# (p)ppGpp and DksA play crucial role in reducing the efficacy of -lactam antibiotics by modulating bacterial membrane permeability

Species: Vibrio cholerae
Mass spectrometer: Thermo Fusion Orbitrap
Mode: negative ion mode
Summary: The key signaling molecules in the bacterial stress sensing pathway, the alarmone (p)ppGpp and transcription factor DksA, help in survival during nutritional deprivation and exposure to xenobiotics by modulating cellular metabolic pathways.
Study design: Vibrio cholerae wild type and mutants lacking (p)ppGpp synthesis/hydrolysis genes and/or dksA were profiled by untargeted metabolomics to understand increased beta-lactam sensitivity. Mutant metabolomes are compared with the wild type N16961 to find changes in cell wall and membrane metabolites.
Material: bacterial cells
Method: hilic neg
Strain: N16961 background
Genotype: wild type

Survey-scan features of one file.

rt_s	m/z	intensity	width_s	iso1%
317	706.3548	6.9e3	16	-
317	524.6382	5.9e3	7	-
317	856.9792	5.6e3	16	96
317	586.5916	5.4e3	12	-
319	190.9519	3.3e4	11	-
319	228.9078	3.3e4	11	-
319	273.0020	2.3e4	7	-
319	302.8405	2.2e4	12	-
319	174.9779	1.8e4	11	-
319	304.8378	1.7e4	11	-
319	279.8580	1.6e4	11	-
319	257.0280	1.6e4	7	-
319	277.8610	1.5e4	11	-
319	378.7704	1.4e4	12	-
319	452.7031	1.3e4	12	-
319	230.9050	1.3e4	9	-
319	376.7731	1.2e4	12	-
319	187.0098	1.2e4	55	-
319	526.6358	1.1e4	11	-
319	450.7057	1.0e4	11	-
319	192.9489	9.7e3	11	-
319	528.6327	9.4e3	11	-
319	252.9524	8.8e3	11	-
319	340.8145	8.5e3	14	-
319	434.7318	8.1e3	9	-
319	338.8173	7.5e3	12	-
319	360.7991	7.2e3	9	-
319	288.8638	6.6e3	7	-
319	512.6588	6.5e3	11	-
319	438.7264	6.4e3	12	-
320	358.1986	5.3e4	11	20
320	232.9755	2.6e4	80	-
320	212.9338	1.0e4	9	-
320	238.9367	1.0e4	14	-
320	299.0986	1.0e4	9	-
320	362.7964	8.8e3	12	-
320	160.0614	8.6e3	16	-
320	380.7678	8.1e3	7	-
320	297.0830	7.7e3	11	-
320	201.9970	7.5e3	14	-
320	326.8850	7.3e3	7	-
320	176.9750	6.1e3	9	-
320	169.8753	5.7e3	43	-
322	223.0015	2.8e4	9	-
322	296.9342	2.3e4	9	-
324	91.0035	2.4e4	108	-
324	145.0505	2.4e4	11	-
324	514.6735	1.9e4	9	-
324	204.0336	1.5e4	9	-
324	446.7963	8.8e3	7	-
324	244.0675	8.3e3	11	-
324	328.1615	8.2e3	9	-
324	128.0715	7.7e3	16	-
324	324.9138	6.6e3	41	-
324	316.8824	5.6e3	25	-
324	160.9114	5.2e3	16	-
324	495.6472	5.2e3	18	-
326	500.6580	4.9e4	23	56
326	220.0149	1.6e4	12	-
326	513.6653	1.4e4	11	57
326	240.9524	9.7e3	28	-
326	494.6394	9.2e3	28	-
326	174.0303	8.1e3	7	-
326	219.9785	7.5e3	18	-
326	126.0559	5.9e3	9	-
326	222.0121	5.7e3	7	-
328	326.1459	4.1e4	9	-
328	214.0488	3.4e4	11	-
328	958.5185	3.0e4	14	153
328	161.0454	3.0e4	9	-
328	190.0042	2.3e4	11	-
328	326.1096	1.6e4	11	-
328	200.0331	1.5e4	11	-
328	296.1353	1.5e4	9	-
328	522.6706	1.4e4	21	45
328	924.4871	1.3e4	11	100
328	282.8089	1.0e4	36	-
328	244.0594	9.4e3	9	-
328	198.0748	9.1e3	7	-
328	168.9141	9.0e3	30	-
328	204.0409	7.0e3	11	-
328	306.8535	6.0e3	41	-
328	515.1750	5.9e3	12	-
328	191.0563	5.3e3	60	-
329	202.9874	5.2e4	57	-
329	128.9594	5.1e4	14	-
329	160.8424	3.9e4	14	-
329	242.0519	3.7e4	11	-
329	113.0243	3.3e4	16	-
329	143.0348	2.7e4	14	-
329	239.0774	2.4e4	14	-
329	225.0617	1.5e4	14	-
329	216.0514	1.1e4	12	-
329	299.0111	1.1e4	9	-
329	314.8850	9.8e3	46	-
329	261.9788	9.2e3	12	-
329	280.8117	8.6e3	46	-
329	192.0013	6.4e3	9	-
329	99.0450	5.9e3	43	-
329	163.0399	5.8e3	64	-
